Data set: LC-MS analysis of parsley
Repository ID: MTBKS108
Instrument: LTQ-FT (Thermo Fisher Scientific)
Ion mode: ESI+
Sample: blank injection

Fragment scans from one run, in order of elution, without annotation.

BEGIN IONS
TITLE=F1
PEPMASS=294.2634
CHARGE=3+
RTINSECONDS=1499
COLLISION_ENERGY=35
249.0059 999
276.2509 38
END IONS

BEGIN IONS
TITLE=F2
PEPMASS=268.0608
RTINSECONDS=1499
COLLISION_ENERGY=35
80.9696 137
94.9232 100
97.1248 70
111.0256 98
135.9826 161
137.0844 156
144.1613 74
195.8851 82
197.1647 82
211.2043 166
211.8415 208
223.0506 228
226.9321 545
231.1170 96
232.2944 75
250.0015 999
251.0307 366
251.9785 152
END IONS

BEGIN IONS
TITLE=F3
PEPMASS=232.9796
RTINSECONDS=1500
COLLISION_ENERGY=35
191.8187 999
209.7623 129
217.9529 128
END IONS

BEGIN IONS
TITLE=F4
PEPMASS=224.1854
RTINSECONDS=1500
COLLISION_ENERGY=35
165.0307 32
178.0654 57
182.9137 775
200.8235 50
203.8798 51
206.1327 54
207.1388 999
208.1189 211
END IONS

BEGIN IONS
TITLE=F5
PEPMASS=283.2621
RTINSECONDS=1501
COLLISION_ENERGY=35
93.0908 46
95.0121 210
97.0534 113
107.0230 66
109.0411 116
111.0307 36
121.0503 136
123.0511 62
134.9749 164
148.9113 133
151.1296 72
152.9798 37
163.0843 36
191.1920 50
236.9822 64
247.1904 319
265.2690 999
267.0615 164
END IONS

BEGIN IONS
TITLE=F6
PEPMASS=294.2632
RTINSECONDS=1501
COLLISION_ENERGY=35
249.1189 999
276.0226 37
END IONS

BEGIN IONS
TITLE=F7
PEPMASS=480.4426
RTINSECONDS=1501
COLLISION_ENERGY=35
193.0400 436
394.2866 238
416.7978 330
434.2781 999
438.8302 403
460.5065 200
462.3456 489
463.1302 540
463.9894 220
END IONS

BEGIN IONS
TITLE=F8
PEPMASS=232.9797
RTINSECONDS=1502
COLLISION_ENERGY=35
191.8767 999
209.8091 137
217.9223 149
END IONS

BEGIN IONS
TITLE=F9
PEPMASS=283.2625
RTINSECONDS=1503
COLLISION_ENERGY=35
80.9227 68
93.1107 63
95.0531 204
97.0439 74
109.0438 158
110.9601 135
135.0459 234
149.1028 233
151.0974 72
163.0565 94
169.0448 73
224.7855 69
236.9303 77
241.1276 56
247.1552 490
265.1017 999
265.8790 76
267.0377 80
END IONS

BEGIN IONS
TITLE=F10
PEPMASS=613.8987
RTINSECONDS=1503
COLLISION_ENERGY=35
483.9617 701
577.2128 659
585.7450 439
593.7813 339
596.1216 525
597.3128 532
599.0307 999
END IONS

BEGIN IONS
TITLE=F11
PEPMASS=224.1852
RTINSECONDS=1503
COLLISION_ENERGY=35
177.9743 81
182.9235 929
200.8333 49
203.8669 65
205.9922 90
207.0246 999
207.9769 216
END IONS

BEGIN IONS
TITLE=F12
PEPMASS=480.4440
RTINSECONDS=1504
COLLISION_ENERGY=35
380.1892 488
399.0862 727
406.3960 999
420.7186 321
434.5093 395
444.3186 460
454.5059 350
465.9449 810
END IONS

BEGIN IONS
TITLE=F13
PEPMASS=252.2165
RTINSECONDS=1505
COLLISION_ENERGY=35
151.0303 69
176.1683 48
207.2115 999
211.1190 241
228.7591 115
233.9758 490
235.1129 39
END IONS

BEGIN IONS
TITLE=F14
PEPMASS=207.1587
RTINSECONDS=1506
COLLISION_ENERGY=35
88.9801 239
132.9947 512
145.0414 332
151.0649 999
189.1131 98
END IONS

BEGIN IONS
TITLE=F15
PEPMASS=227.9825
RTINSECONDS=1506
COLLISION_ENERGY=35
109.0691 36
186.9810 999
209.0977 87
209.9509 166
211.1716 59
END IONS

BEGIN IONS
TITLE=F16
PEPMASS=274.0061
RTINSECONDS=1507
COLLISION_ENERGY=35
105.1162 81
123.0195 81
143.0894 81
149.0069 469
163.0563 347
175.1476 273
175.9863 153
178.1130 100
186.2396 97
188.9864 126
210.8418 72
217.0596 205
217.8178 82
227.8564 81
232.9551 466
245.7506 310
255.2718 195
256.0350 999
END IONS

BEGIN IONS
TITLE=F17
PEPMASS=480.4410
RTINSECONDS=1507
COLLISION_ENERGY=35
257.0941 793
345.0011 496
384.0000 689
427.2545 334
434.1477 611
435.2040 999
439.6945 198
461.9878 796
463.1377 240
END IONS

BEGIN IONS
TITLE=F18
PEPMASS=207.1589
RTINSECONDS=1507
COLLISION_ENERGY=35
88.9250 167
132.9631 520
144.9770 316
151.0089 999
189.1379 159
190.9505 53
END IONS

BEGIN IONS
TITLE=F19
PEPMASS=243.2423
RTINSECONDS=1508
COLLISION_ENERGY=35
105.0540 34
118.9494 43
142.0282 56
158.9069 31
182.9630 86
196.9472 132
198.1647 999
200.9835 211
201.9632 107
207.0554 53
225.0334 795
END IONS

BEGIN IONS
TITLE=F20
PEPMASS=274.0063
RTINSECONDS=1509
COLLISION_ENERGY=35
95.0421 332
135.0193 327
145.1456 90
169.0545 95
171.1437 134
177.1836 179
189.9797 90
196.1082 155
201.2361 382
202.9917 960
210.9940 395
215.1574 180
216.9482 234
228.1248 210
230.1256 291
232.9613 778
255.1192 392
256.1869 999
END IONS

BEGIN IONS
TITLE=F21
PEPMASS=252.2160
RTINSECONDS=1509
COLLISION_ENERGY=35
205.8322 51
207.0972 999
210.1047 40
211.0957 388
233.9001 650
235.1714 59
236.0910 42
END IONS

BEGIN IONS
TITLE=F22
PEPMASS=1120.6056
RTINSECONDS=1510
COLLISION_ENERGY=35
757.9573 780
890.1726 999
END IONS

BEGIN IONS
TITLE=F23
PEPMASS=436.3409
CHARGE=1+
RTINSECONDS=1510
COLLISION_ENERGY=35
148.9494 72
279.7935 31
391.0541 154
392.0721 999
395.8717 44
END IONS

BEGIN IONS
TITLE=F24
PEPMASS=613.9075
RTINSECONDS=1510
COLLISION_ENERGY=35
267.9353 480
568.0546 772
595.1922 590
596.3099 907
597.3450 999
END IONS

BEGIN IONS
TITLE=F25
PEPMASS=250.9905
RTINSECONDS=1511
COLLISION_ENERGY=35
210.0442 92
232.9021 999
234.9479 39
END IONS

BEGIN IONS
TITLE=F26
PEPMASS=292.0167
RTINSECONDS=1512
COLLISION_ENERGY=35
133.1107 101
175.0147 231
177.9866 94
181.1122 94
199.0747 142
203.9502 142
207.0243 231
229.1810 121
235.0014 109
245.7510 326
246.7915 174
248.1705 102
249.2107 370
249.9419 162
251.0840 999
273.2194 519
274.0348 695
275.0982 279
END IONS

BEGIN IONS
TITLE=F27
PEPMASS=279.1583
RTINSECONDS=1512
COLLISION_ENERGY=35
149.0385 302
166.9791 74
204.7903 999
221.1943 40
232.7909 77
237.8361 268
260.9960 101
END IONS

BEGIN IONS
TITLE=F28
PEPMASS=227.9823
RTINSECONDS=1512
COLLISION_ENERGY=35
186.9685 999
209.1651 65
210.1680 69
END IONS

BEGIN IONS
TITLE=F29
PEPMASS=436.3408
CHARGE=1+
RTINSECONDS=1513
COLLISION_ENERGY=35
148.8315 76
261.9847 32
391.3444 362
392.0127 999
395.9299 39
402.2233 73
418.8187 46
426.0172 45
END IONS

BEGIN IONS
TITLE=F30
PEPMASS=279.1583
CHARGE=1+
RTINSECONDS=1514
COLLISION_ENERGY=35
148.9428 286
166.8972 48
204.7691 999
233.0279 40
237.7754 240
243.1650 62
261.0508 109
END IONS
